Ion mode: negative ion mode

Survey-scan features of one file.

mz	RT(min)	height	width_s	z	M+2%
304.772	7.50	6.1e1	31	-	-
307.776	7.53	4.7e1	28	-	-
144.889	7.53	3.7e1	92	-	-
302.777	7.62	5.3e1	17	-	-
146.893	7.69	6.6e1	15	-	-
158.886	7.70	9.8e1	549	-	-
307.772	7.70	4.1e1	5	-	-
307.772	7.82	4.6e1	12	-	-
306.776	8.08	6.3e1	15	-	-
308.773	8.08	4.4e1	5	-	-
307.777	8.30	4.0e1	11	-	-
302.776	8.32	5.9e1	56	-	-
306.773	8.38	5.6e1	15	-	-
307.771	8.45	4.7e1	20	-	-
310.772	8.47	4.0e1	27	-	-
300.778	8.55	3.8e1	14	-	-
202.888	8.57	3.7e1	13	-	-
304.776	8.64	6.5e1	26	-	-
308.773	8.69	4.8e1	51	-	-
307.768	8.76	3.7e1	7	-	-
306.775	8.86	5.4e1	33	-	-
305.778	8.88	4.4e1	13	-	-
302.773	8.95	5.6e1	12	-	-
270.853	8.95	4.2e1	47	-	-
146.892	8.96	5.2e1	59	-	-
636.995	9.03	5.3e1	8	-	-
634.991	9.05	6.3e1	18	-	-
530.070	9.05	5.2e1	17	-	-
200.885	9.06	4.8e1	38	-	-
200.882	9.08	3.9e1	16	-	-
143.893	9.08	3.9e1	34	-	-
146.892	9.12	4.9e1	73	-	-
202.887	9.12	4.0e1	34	-	-
304.772	9.13	4.9e1	33	-	-
304.776	9.18	4.7e1	9	-	-
100.963	9.20	2.2e2	621	-	-
302.772	9.20	4.9e1	31	-	-
144.890	9.22	4.0e1	82	-	-
302.775	9.23	4.1e1	19	-	-
240.857	9.25	3.8e1	24	-	-
304.773	9.34	5.0e1	6	-	-
308.776	9.37	3.8e1	10	-	-
202.885	9.40	4.5e1	19	-	-
308.770	9.46	4.5e1	32	-	-
303.777	9.47	3.6e1	7	-	-
305.774	9.57	4.2e1	32	-	-
302.776	9.69	3.8e1	4	-	-
302.773	9.78	3.7e1	35	-	-
202.883	9.88	3.6e1	12	-	-
308.770	9.90	4.9e1	28	-	-
240.852	10.25	3.7e1	14	-	-
200.883	10.34	5.5e1	9	-	-
174.858	10.42	3.7e1	12	-	-
304.777	10.56	3.8e1	24	-	-
146.892	10.80	4.3e1	38	-	-
202.885	10.83	4.4e1	26	-	-
304.776	11.02	4.6e1	6	-	-
429.777	11.24	3.7e1	8	-	-
164.886	11.44	7.1e1	39	-	-
144.887	11.58	4.2e1	16	-	-
265.137	11.68	1.1e2	16	-	-
174.858	11.70	3.8e1	19	-	-
202.888	11.73	4.9e1	14	-	-
146.892	11.89	4.4e1	52	-	-
202.886	12.12	4.6e1	58	-	-
164.885	12.26	5.9e1	88	-	-
161.888	12.52	4.5e1	7	-	-
161.885	12.63	4.6e1	29	-	-
202.884	12.75	4.1e1	30	-	-
485.265	12.91	1.2e2	22	1	6
200.885	12.98	1.2e2	152	-	-
158.887	13.04	4.3e1	64	-	-
485.264	13.25	5.4e1	6	-	-
485.269	13.32	4.2e1	18	-	-
309.162	13.33	5.5e1	12	-	-
202.888	13.49	3.9e1	8	-	-
200.884	13.64	1.3e2	108	1	-
161.886	13.84	4.1e1	30	-	-
159.885	14.00	3.8e1	9	-	-
202.886	14.05	3.8e1	33	-	-
164.886	14.10	4.6e1	24	-	-
159.888	14.20	3.9e1	39	-	-
655.394	14.52	1.1e2	6	-	-
159.886	14.61	3.7e1	19	-	-
180.932	14.62	4.1e1	14	-	-
161.887	14.64	3.6e1	37	-	-
353.189	14.68	3.7e1	6	-	-
160.927	14.86	7.4e1	33	1	-
158.932	14.90	4.0e1	30	-	-
178.938	14.93	4.8e1	37	-	-
240.856	14.93	4.1e1	10	-	-
180.933	14.96	9.0e1	27	-	-
244.852	14.98	3.9e1	30	-	-
198.889	15.02	5.0e1	51	-	-
238.857	15.08	3.9e1	17	-	-
240.857	15.13	4.7e1	7	-	-
242.855	15.15	4.0e1	18	-	-
156.889	15.29	6.0e1	60	-	-
159.887	15.29	5.9e1	59	-	-
242.861	15.29	4.2e1	31	-	-
